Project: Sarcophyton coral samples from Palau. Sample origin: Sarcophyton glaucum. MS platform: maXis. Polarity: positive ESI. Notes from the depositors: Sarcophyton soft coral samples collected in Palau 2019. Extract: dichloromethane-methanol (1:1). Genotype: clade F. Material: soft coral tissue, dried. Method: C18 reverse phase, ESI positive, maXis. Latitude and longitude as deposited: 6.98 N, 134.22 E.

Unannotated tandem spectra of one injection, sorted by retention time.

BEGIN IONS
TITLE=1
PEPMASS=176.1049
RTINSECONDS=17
60.0430 6
71.0114 7
71.0352 7
84.0446 11
84.9934 52
88.9888 90
89.0263 12
92.8652 9
102.0202 11
114.0607 8
116.0758 32
117.0245 62
118.0350 17
121.9134 6
127.0316 5
128.0781 35
133.0240 14
133.8967 6
134.0291 6
134.9760 8
146.0340 11
158.0557 7
161.0224 30
162.0250 7
170.9963 6
173.9986 15
174.0891 41
176.1049 100
END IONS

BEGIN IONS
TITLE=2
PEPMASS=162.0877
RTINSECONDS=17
81.9784 6
84.9772 6
84.9919 6
88.0405 5
91.0200 9
98.0629 5
100.0416 7
101.0277 8
102.0579 21
103.0061 27
114.0611 12
115.0631 5
116.0755 11
119.9638 5
125.0160 5
133.9386 7
137.9698 5
138.9694 8
144.0238 6
157.9471 6
160.0721 26
162.0868 100
END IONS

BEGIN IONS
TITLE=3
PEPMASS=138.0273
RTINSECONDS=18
65.0005 6
77.9971 15
79.0049 7
80.0128 3
92.0153 42
93.0224 15
94.0311 51
95.0347 4
96.0109 5
110.0295 14
125.0185 2
136.0123 2
138.0275 100
END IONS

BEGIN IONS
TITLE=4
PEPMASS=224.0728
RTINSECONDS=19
91.0196 5
103.0212 13
108.0263 4
117.0270 4
118.0345 51
131.0210 8
133.0226 13
134.0309 3
135.0533 5
136.0229 7
137.0321 12
146.0334 99
147.0405 15
148.0466 6
149.0319 5
151.0488 35
152.0437 8
153.0298 5
161.0225 33
162.0281 13
163.0391 13
176.0468 55
177.0531 4
178.0630 100
179.0675 5
180.0393 4
180.0778 4
209.0706 3
END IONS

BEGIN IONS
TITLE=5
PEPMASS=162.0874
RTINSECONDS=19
83.0372 4
84.0452 5
84.9921 9
91.0179 7
101.9451 4
102.0596 14
102.9897 7
103.0066 6
103.0208 8
105.0380 10
115.0239 20
116.0231 8
116.0764 14
117.0386 38
118.0353 8
119.0200 5
121.9904 6
127.0250 7
132.0530 7
142.9615 5
143.0465 44
144.0537 100
145.0372 6
145.0544 5
146.0435 4
155.0336 6
160.0771 4
162.0872 47
END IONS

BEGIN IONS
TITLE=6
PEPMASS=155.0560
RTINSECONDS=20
68.0109 3
95.0269 19
109.0445 100
110.0519 55
111.0581 7
137.0430 8
155.0557 37
END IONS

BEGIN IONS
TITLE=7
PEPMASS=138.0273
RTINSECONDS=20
64.9990 3
77.9974 9
79.0060 7
80.0130 2
92.0153 37
93.0230 16
94.0315 46
95.0348 4
96.0117 5
110.0282 18
136.0123 4
138.0272 100
END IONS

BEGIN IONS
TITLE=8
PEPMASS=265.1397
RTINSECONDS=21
95.0519 4
133.0249 4
134.0690 4
136.0334 23
145.0254 7
147.0426 9
158.0343 5
160.0501 4
167.0599 3
175.0393 14
176.0476 30
177.0504 6
179.0700 3
183.0909 5
188.0487 13
190.0659 5
190.9642 5
202.0272 3
205.0525 18
220.0783 100
221.0807 9
239.1632 3
END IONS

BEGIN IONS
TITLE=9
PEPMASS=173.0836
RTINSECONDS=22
78.9588 6
80.9550 13
88.9578 7
90.8687 36
92.8662 17
103.0209 5
107.0531 6
108.8848 5
108.9554 7
117.0262 9
121.9882 14
127.0245 6
128.0286 6
128.0787 10
130.0379 9
131.8998 8
133.8986 5
142.0373 7
143.0466 12
144.0532 100
145.0589 8
149.9120 6
149.9850 7
157.0479 9
158.0576 11
END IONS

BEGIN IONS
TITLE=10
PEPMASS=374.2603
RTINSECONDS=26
58.0264 100
95.0560 4
121.0772 4
122.0675 6
130.9736 4
137.0664 4
139.0464 4
145.0370 4
145.0756 6
155.0580 4
157.0749 5
167.9770 3
183.0568 4
186.1049 5
187.1269 6
192.8700 3
197.1173 3
213.1087 4
213.1453 4
297.9738 4
304.9755 4
326.1959 4
337.1655 8
353.9560 4
355.1772 34
356.1811 13
360.2396 4
374.2605 88
END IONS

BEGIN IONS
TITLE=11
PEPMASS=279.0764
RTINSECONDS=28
92.0152 26
95.0269 4
108.0126 53
110.0278 4
122.0407 6
124.0574 100
125.0596 4
155.9857 39
186.0107 28
204.0229 47
213.0933 20
279.0755 10
END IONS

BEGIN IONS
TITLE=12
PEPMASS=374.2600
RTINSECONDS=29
58.0261 40
105.0374 4
117.0389 3
119.0578 3
122.0666 3
136.0847 3
137.0918 10
138.0977 4
145.0390 3
157.0733 3
159.0917 7
169.0793 3
173.0708 3
174.0753 3
177.0652 3
187.0838 4
201.1093 3
211.0916 6
227.1243 3
247.9122 4
333.9489 3
337.1670 5
355.1787 18
356.1779 4
358.2269 7
359.2320 3
372.2409 6
374.2595 100
END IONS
